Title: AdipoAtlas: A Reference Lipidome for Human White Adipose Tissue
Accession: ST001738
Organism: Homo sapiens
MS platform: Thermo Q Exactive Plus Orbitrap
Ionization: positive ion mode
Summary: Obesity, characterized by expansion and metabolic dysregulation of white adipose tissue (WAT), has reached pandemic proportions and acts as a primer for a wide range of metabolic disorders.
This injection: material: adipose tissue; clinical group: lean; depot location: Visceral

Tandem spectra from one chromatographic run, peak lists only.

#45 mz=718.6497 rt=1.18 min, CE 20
133.0861|100% 89.0605|96% 438.1970|58% 177.1130|56% 437.1937|40% 227.2001|40% 199.1696|38% 87.0447|29% 119.0861|23% 184.0743|21% 319.6910|19% 655.8343|18% 111.0448|17%

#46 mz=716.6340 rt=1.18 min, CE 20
71.0810|100% 119.0860|80% 71.0765|79% 101.0603|79% 283.2835|60% 282.2791|48% 89.0603|43% 133.0860|40% 437.1943|39% 117.0911|30% 59.0501|29% 284.2839|28% 71.0840|23% 171.1380|23% 177.1125|20% 438.1975|19% 300.2914|14% 424.6703|12% 175.1334|11% 248.9228|11% 151.0338|10% 73.0288|10%

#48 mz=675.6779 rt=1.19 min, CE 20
227.2005|100% 133.0859|39% 89.0603|36% 117.0914|14% 228.2037|12% 177.1121|11% 437.1935|11% 59.0500|11% 87.0448|9% 287.1483|6% 239.1484|6% 331.1764|5% 131.0703|5% 175.1326|5% 195.1222|5% 283.1752|4% 73.0291|4% 243.1215|4% 175.0965|4% 375.2014|3% 155.0704|3% 134.0889|3%

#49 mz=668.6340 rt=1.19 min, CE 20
516.0519|100% 408.9994|95% 534.0674|60% 437.1944|60% 517.0551|52% 59.0500|50% 514.0203|47% 89.0603|47% 133.0863|37% 227.2004|36% 482.1138|35% 77.0242|33% 294.1145|29% 193.9305|24%

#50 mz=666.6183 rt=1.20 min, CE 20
59.0501|100% 117.0915|77% 227.2005|48% 133.0860|42% 89.0603|33% 175.1326|32% 115.0756|27% 87.0446|19% 233.1756|18% 437.1951|16% 57.0343|15% 119.0860|14% 177.1125|14% 335.6738|13% 560.3717|13% 374.0831|13% 544.3733|12% 165.8551|12%

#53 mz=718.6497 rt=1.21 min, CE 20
133.0859|100% 89.0605|91% 227.2005|55% 177.1124|55% 437.1922|26% 199.1685|25% 503.3058|21% 528.5248|18% 327.2008|17% 438.1989|16% 239.1497|16% 158.1428|15% 102.0678|15%

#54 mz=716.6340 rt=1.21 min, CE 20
119.0858|100% 283.2827|91% 282.2785|74% 101.0599|50% 227.1993|38% 133.0861|37% 89.0604|35% 284.2858|29% 59.0500|25% 301.2927|23% 117.0914|22% 437.1935|21% 171.1385|20% 177.1124|15% 300.2910|14% 657.7513|11% 120.0895|10% 87.0446|10% 525.6042|9% 175.1341|9% 78.9213|8% 178.2133|8%

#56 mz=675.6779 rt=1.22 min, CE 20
227.2005|100% 89.0603|43% 133.0861|40% 177.1119|16% 59.0500|12% 228.2039|10% 87.0445|9% 117.0915|9% 437.1932|6% 287.1488|5% 239.1492|5% 243.1232|5% 183.1745|4% 331.1747|4% 73.0293|4% 175.0965|4% 131.0704|4% 134.0893|4% 95.0497|3% 283.1753|3% 195.1229|3% 175.1329|3%

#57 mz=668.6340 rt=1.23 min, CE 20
408.9997|100% 516.0553|97% 227.2011|76% 534.0663|67% 393.0045|65% 437.1916|44% 89.0605|44% 530.0343|43% 517.0549|41% 133.0857|37% 410.0020|36% 369.2994|33% 535.0620|32% 119.0862|31% 255.2312|28% 651.0632|26% 529.0328|24% 117.0916|23% 87.0449|23% 56.0549|21% 83.9768|20% 199.1338|20%

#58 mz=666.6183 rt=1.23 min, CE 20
59.0501|100% 117.0915|63% 89.0604|47% 133.0860|35% 227.2008|33% 175.1330|29% 233.1739|22% 437.1941|22% 438.1987|19% 255.2332|13% 119.0856|13% 87.0448|12% 474.8355|12% 495.8255|11% 93.0057|11% 131.0705|11% 205.8103|10% 57.8964|9%

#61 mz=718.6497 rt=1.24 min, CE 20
133.0860|100% 89.0603|92% 227.2006|58% 177.1120|39% 199.1685|19% 255.2328|19% 239.1489|18% 119.0856|16% 184.0737|15% 155.0907|13% 117.0909|13% 327.1983|12% 555.6394|11% 85.1020|11% 221.1370|11% 340.2060|10% 477.8105|10% 361.2401|10% 126.9432|10% 302.2431|9%

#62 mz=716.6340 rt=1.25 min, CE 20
119.0857|100% 283.2822|86% 282.2796|66% 101.0604|57% 284.2859|37% 133.0862|29% 89.0603|26% 227.2002|23% 171.1385|18% 300.2904|17% 59.0500|15% 301.2939|14% 437.1956|14% 117.0914|12% 177.1121|12% 177.1947|11% 87.0445|9% 120.0891|9% 233.1730|9%

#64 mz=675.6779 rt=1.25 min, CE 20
227.2004|100% 133.0860|40% 89.0603|38% 177.1120|13% 71.0803|13% 228.2042|10% 71.0757|8% 117.0915|7% 87.0448|6% 59.0501|5% 283.1757|5% 155.0705|5% 71.0825|4% 239.1492|4% 287.1491|4% 437.1957|4% 195.1228|4% 243.1223|3% 331.1746|3% 183.1739|3% 131.0700|3% 134.0893|3%

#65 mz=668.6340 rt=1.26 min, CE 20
534.0607|100% 516.0550|86% 408.9988|66% 89.0604|62% 227.2008|61% 517.0519|59% 255.2327|49% 535.0635|46% 133.0862|39% 514.0203|33% 437.1948|33% 393.0036|32% 529.0291|30% 521.0643|29% 293.0794|28% 59.0503|27% 503.0554|26% 173.0327|23% 91.0026|20% 87.0081|20% 165.8685|20%

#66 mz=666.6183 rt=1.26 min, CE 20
59.0501|100% 117.0912|85% 227.2006|55% 89.0605|46% 133.0860|40% 175.1329|31% 115.0755|17% 233.1757|17% 437.1934|15% 479.3071|13% 574.2228|12% 53.0003|10%

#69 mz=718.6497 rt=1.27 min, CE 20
89.0604|100% 133.0860|95% 227.2008|57% 177.1124|37% 199.1693|31% 221.1392|17% 85.1020|15% 117.0916|12% 255.2323|12% 283.1769|11% 184.0745|11% 487.2558|10% 627.3345|10% 51.0484|10% 87.0446|10% 71.0871|8%

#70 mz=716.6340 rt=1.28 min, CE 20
119.0858|100% 283.2822|78% 282.2794|66% 101.0601|61% 227.2002|46% 133.0862|34% 89.0606|33% 59.0502|31% 117.0912|26% 284.2847|23% 171.1383|22% 120.0891|20% 437.1930|15% 177.1128|14% 87.0446|11% 181.0064|11% 133.0651|10% 576.8705|10% 300.2899|10% 356.2796|9% 74.0902|9% 87.9609|8%

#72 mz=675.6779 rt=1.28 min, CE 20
227.2006|100% 89.0603|37% 133.0861|36% 177.1125|12% 228.2041|11% 117.0914|7% 87.0447|6% 287.1493|5% 59.0500|5% 239.1482|5% 331.1754|4% 243.1224|4% 283.1750|4% 155.0702|3% 131.0702|3% 195.1226|3% 183.1742|3% 95.0496|3% 327.2004|3% 73.0291|3% 175.1328|3% 221.1375|3%

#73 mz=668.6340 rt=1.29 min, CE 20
71.0791|100% 409.0006|42% 516.0515|38% 227.2000|36% 534.0641|31% 71.0743|29% 89.0605|27% 393.0055|21% 517.0527|19% 71.0823|15% 535.0630|15% 255.2317|15% 530.0337|14% 133.0864|14% 529.0347|12% 177.1130|11% 293.0805|11% 514.0195|9% 521.0618|9% 199.1333|9% 119.0853|9% 533.9915|8%

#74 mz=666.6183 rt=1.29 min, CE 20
59.0501|100% 117.0913|79% 227.2008|67% 133.0860|45% 89.0605|32% 175.1329|30% 177.1117|21% 233.1754|17% 119.0858|13% 118.0952|13% 544.2648|13% 128.9839|12% 155.0577|12% 256.0670|11% 74.0067|10%

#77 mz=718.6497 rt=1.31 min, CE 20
89.0605|100% 133.0860|98% 227.2004|60% 177.1116|57% 255.2324|38% 85.1019|27% 117.0914|23% 87.0449|21% 221.1379|18% 283.1758|17% 101.0604|15% 311.1870|14% 582.5700|13% 222.7445|13% 611.6294|13% 70.0899|12% 175.0963|12%

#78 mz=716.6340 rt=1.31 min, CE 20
101.0602|100% 119.0858|67% 227.2005|66% 133.0864|47% 283.2834|44% 282.2788|35% 59.0502|29% 89.0603|25% 177.1125|20% 117.0915|17% 284.2869|17% 175.1337|15% 204.2451|14% 103.0771|13% 252.1407|13% 159.1032|13% 301.1595|12% 594.4007|12% 239.1500|12%

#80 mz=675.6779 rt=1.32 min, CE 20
227.2005|100% 133.0861|39% 89.0603|36% 177.1121|13% 228.2041|10% 59.0500|8% 87.0449|8% 117.0911|7% 287.1479|5% 155.0706|4% 239.1481|4% 331.1752|4% 131.0702|4% 327.2005|3% 134.0891|3% 199.0968|3% 137.0603|3% 95.0496|3% 175.1332|3% 115.0759|3% 415.2555|3% 227.1775|3%

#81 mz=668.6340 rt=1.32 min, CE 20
516.0502|100% 408.9984|86% 227.2017|77% 517.0541|60% 514.0225|49% 534.0663|47% 89.0605|45% 529.0334|44% 393.0031|44% 535.0660|43% 410.0010|32% 255.2313|31% 133.0859|29% 119.0859|27% 413.0370|26% 652.0737|24% 199.1333|24% 215.1285|24% 80.9489|22% 395.3134|22% 204.2045|21% 87.8663|19%

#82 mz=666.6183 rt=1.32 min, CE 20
71.0774|100% 59.0501|57% 117.0913|35% 175.1330|17% 227.1991|16% 74.0067|14% 71.0729|13% 133.0860|13% 233.1747|11% 115.0755|10% 89.0606|9% 263.0584|9% 87.0448|8% 60.0534|8% 74.0032|7% 187.0945|6% 277.1275|6% 80.1005|6% 63.0282|6% 134.0121|5%

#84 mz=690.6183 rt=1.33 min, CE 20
89.0601|100% 133.0860|68% 255.2319|58% 256.2347|40% 177.1118|33% 171.1377|30% 87.0447|27% 259.1682|26% 227.1999|21% 431.9459|21% 445.2004|20% 474.5178|18% 73.0290|17% 406.1439|16%

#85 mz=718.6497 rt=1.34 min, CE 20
133.0860|100% 89.0602|86% 177.1119|57% 227.2013|29% 255.2315|23% 68.9091|15% 87.0447|15% 569.9847|14% 311.2992|14% 117.0911|13% 137.0340|13% 71.0863|13% 153.9979|12% 97.8693|12% 184.0740|12% 57.0707|12% 99.8708|11% 64.9229|11%

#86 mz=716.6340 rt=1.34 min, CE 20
101.0603|100% 227.2002|53% 117.0913|30% 133.0860|29% 89.0603|21% 59.0501|18% 119.0856|18% 427.1180|15% 382.4052|14% 519.5610|14% 74.0851|14% 202.1996|14% 515.8557|14% 395.9863|12% 525.9791|12%

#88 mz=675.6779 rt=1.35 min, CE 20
227.2006|100% 133.0861|51% 89.0603|51% 177.1122|22% 117.0912|18% 228.2039|15% 59.0501|14% 87.0447|8% 175.1318|7% 175.0958|5% 375.2016|5% 131.0706|5% 95.0859|5% 331.1746|5% 195.1225|5% 408.4661|5% 287.1477|4% 507.2778|4% 310.0703|4% 474.9582|4% 118.0951|4% 394.0943|4%

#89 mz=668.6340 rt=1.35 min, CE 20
516.0505|100% 227.2001|79% 410.0046|58% 393.0074|54% 255.2330|54% 529.0328|51% 534.0632|51% 409.0012|50% 535.0684|44% 199.1334|44% 89.0603|43% 517.0532|41% 166.7995|36% 373.0041|31% 192.9250|30% 50.0051|25%

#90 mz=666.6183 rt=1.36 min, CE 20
59.0500|100% 117.0913|75% 175.1335|28% 74.0068|26% 89.0602|23% 227.2009|23% 233.1739|22% 133.0858|17% 263.0563|14% 115.0760|14% 53.9085|13% 630.1595|12% 126.9839|11% 143.8350|11% 508.3057|11%

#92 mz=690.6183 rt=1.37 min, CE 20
89.0603|100% 133.0863|89% 255.2317|73% 171.1376|40% 87.0449|36% 227.2015|34% 259.1692|29% 97.8674|28% 205.2314|25% 296.2072|25% 256.2346|24%

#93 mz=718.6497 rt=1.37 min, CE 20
133.0862|100% 89.0602|91% 177.1122|38% 85.1018|26% 227.2016|26% 57.0708|21% 199.1702|16% 221.1389|16% 255.2325|14% 313.3322|13% 128.0081|13% 71.0863|13% 99.1171|12% 77.9018|12% 53.9868|11%

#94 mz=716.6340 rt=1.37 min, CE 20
101.0601|100% 227.2011|44% 133.0863|40% 89.0604|35% 177.1122|24% 119.0863|18% 379.1120|17% 412.7935|16% 154.1630|15% 54.0385|14%

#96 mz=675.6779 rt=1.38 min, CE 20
227.2004|100% 133.0859|48% 89.0604|47% 117.0912|21% 59.0500|17% 177.1122|12% 87.0446|9% 228.2044|8% 603.6919|8% 425.7722|7% 283.1729|6% 176.1365|6% 118.0943|6% 596.1093|6% 262.1405|5% 126.8846|5% 221.0208|5%

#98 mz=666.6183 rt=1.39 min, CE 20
59.0500|100% 117.0912|76% 175.1324|46% 263.0584|24% 233.1745|20% 115.0758|20% 74.0064|18% 60.0533|16% 125.8821|15% 87.0444|15% 222.9203|15% 227.2002|15% 89.0601|13% 133.0857|13%

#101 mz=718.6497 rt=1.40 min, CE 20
133.0860|100% 89.0604|82% 177.1123|34% 227.2012|29% 85.1018|21% 199.1691|18% 131.0709|18% 332.1096|16% 134.0419|14% 122.1606|13% 107.9805|13% 54.9690|13%

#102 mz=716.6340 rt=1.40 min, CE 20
101.0601|100% 227.1999|61% 133.0859|45% 59.0502|34% 89.0602|28% 175.1325|21% 117.0906|20% 159.1013|19% 354.1991|18% 362.4367|17% 613.6284|17% 169.0704|17% 446.0523|16% 103.0758|15% 245.7247|15% 59.9154|15%

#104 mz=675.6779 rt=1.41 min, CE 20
227.2006|100% 133.0862|51% 89.0603|42% 177.1123|19% 59.0501|15% 117.0911|14% 228.2043|8% 87.0447|8% 239.1488|7% 131.0703|7% 333.2416|6% 293.9216|5% 330.3672|4% 331.1728|4% 98.0115|4% 73.0292|4%

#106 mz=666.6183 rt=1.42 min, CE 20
59.0500|100% 117.0912|50% 175.1330|42% 89.0604|31% 227.1998|16% 87.0446|14% 513.5018|14% 419.3689|13% 592.8692|13% 74.0065|13% 151.0347|13% 177.0776|11%

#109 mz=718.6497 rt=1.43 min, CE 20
71.0759|100% 89.0604|39% 133.0858|39% 177.1120|22% 227.2007|13% 255.2314|9% 117.0915|9% 565.2754|8% 404.0318|6% 289.9553|6% 534.1113|6% 91.9936|5% 75.9770|5%

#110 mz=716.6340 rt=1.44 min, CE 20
101.0602|100% 117.0912|41% 133.0861|40% 89.0604|40% 227.2005|38% 59.0500|38% 115.0758|16% 204.2035|15% 59.0310|14% 274.2160|14% 52.0301|12%

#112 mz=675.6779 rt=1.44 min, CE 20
227.2005|100% 133.0860|45% 89.0604|41% 177.1123|18% 228.2041|13% 59.0500|10% 117.0914|10% 287.1475|5% 255.2326|5% 87.0449|5% 155.0707|5% 73.0291|5% 175.1311|4% 456.4589|4% 134.0901|4% 479.7115|4% 250.1378|4% 322.9415|4% 478.2450|3% 227.1796|3%

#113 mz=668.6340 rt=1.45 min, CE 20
227.2006|100% 133.0859|79% 255.2329|78% 89.0601|70% 59.0499|53% 256.2349|50% 408.9966|50% 155.0703|44% 630.3406|41% 387.1544|40% 434.0571|39% 85.0108|38% 376.2994|38% 213.7635|35% 160.1345|34% 65.9220|32%

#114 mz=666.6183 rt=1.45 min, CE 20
59.0500|100% 117.0914|87% 175.1336|37% 133.0862|27% 89.0604|26% 118.0947|22% 115.0759|17% 233.1754|14% 157.1237|13% 84.0312|13% 262.0883|13%

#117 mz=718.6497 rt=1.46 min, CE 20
133.0861|100% 89.0603|89% 177.1121|40% 227.2005|38% 59.0500|30% 407.0195|22% 610.8279|22% 507.9165|21% 53.0249|21% 437.8127|21% 269.9969|19% 92.9677|19% 73.0289|19% 56.8891|19% 618.0213|18% 128.0253|17%

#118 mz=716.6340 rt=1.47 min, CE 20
71.0738|100% 101.0602|46% 71.0781|45% 227.2005|26% 133.0860|22% 59.0502|22% 89.0604|18% 71.0808|16% 117.0918|14% 233.1719|9% 297.9630|8% 145.0177|8% 129.9548|8% 175.0955|8% 87.0442|8%

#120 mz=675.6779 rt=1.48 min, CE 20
227.2005|100% 89.0603|45% 133.0860|41% 59.0501|16% 117.0912|16% 177.1122|12% 228.2043|12% 87.0449|8% 575.1085|6% 424.9945|6% 331.1786|5% 583.0825|5% 118.0948|5% 400.8183|5% 382.8489|5% 477.7405|5% 157.0642|4% 267.8055|4%

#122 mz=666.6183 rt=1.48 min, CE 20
59.0501|100% 117.0912|61% 175.1336|33% 89.0604|25% 133.0859|24% 233.1737|15% 52.9569|12% 66.9620|12% 94.8595|11% 118.0608|10%

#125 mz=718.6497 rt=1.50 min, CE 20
133.0859|100% 89.0604|80% 177.1125|49% 227.2006|45% 255.2322|31% 87.0443|23% 205.1206|20% 90.9477|18%

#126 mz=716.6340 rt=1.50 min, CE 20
101.0603|100% 117.0910|33% 89.0604|33% 227.2007|27% 59.0499|27% 133.0862|24% 87.0449|22% 518.9318|17% 470.9215|15% 366.8195|13% 151.0214|13% 152.8502|13%

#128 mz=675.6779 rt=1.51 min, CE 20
227.2007|100% 89.0604|60% 133.0861|45% 117.0911|34% 59.0501|33% 177.1114|19% 118.0946|12% 87.0449|11% 554.6174|10% 59.8898|9%

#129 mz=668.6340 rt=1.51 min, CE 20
255.2318|100% 256.2366|99% 369.2985|86% 199.1336|77% 563.4979|75% 133.0860|75% 227.2007|68% 643.3540|68% 59.0502|66% 362.0763|63% 94.8768|55%

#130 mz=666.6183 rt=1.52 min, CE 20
59.0501|100% 117.0913|70% 175.1331|47% 176.1371|18% 233.1748|16% 133.0861|16% 255.2314|14% 128.0981|12% 449.4830|12% 140.0329|12% 63.9963|12% 141.9881|11% 52.0031|11%

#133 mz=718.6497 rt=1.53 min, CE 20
133.0860|100% 89.0603|84% 177.1124|61% 255.2307|38% 251.1465|27% 120.9608|25% 51.0304|22%

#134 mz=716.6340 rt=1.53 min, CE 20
101.0602|100% 59.0502|61% 89.0602|51% 133.0860|42% 117.0915|34% 177.1124|27% 87.0448|23% 227.2003|23% 275.1298|20% 616.4657|20% 111.9208|18% 345.4256|18% 158.1298|18% 83.8913|17%

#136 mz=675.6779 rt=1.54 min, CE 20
71.0755|100% 227.2006|39% 117.0914|26% 59.0501|24% 133.0860|21% 89.0603|21% 71.0707|20% 177.1121|12% 115.0759|9% 349.2280|8% 158.1134|8% 186.2415|8% 238.3011|7% 409.2929|7% 254.9172|7% 118.0951|7% 391.0914|6% 73.0300|6% 124.1639|6%

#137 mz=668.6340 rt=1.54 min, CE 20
199.1321|100% 227.2005|78% 133.0865|74% 255.2318|64% 89.0605|60% 283.8206|49% 336.8455|40% 399.9739|40% 126.9539|37%

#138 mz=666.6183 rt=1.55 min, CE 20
59.0501|100% 117.0913|66% 175.1333|25% 233.1748|17% 115.0759|14% 133.0866|13% 453.5532|11% 89.0606|10% 174.8451|10% 641.5300|9% 331.0994|9%

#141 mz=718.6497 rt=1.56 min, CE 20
89.0603|100% 133.0861|99% 177.1120|42% 613.2536|26% 233.2936|23% 117.0911|22% 689.3321|21% 82.1118|17%

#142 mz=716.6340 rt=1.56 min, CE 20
101.0603|100% 133.0859|56% 59.0502|53% 117.0916|43% 89.0603|37% 175.1334|31% 87.0444|22% 505.6987|19% 370.3231|17% 404.1432|17% 124.0241|17%

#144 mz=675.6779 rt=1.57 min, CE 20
133.0861|100% 117.0914|94% 59.0501|82% 227.2008|79% 89.0604|68% 115.0761|34% 269.7283|34% 175.1334|32% 134.0888|31% 502.5100|29%

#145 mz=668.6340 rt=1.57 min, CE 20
71.0757|100% 71.0710|48% 59.0500|15% 369.3010|14% 227.2000|13% 199.1328|12% 420.1263|9% 62.9793|8%
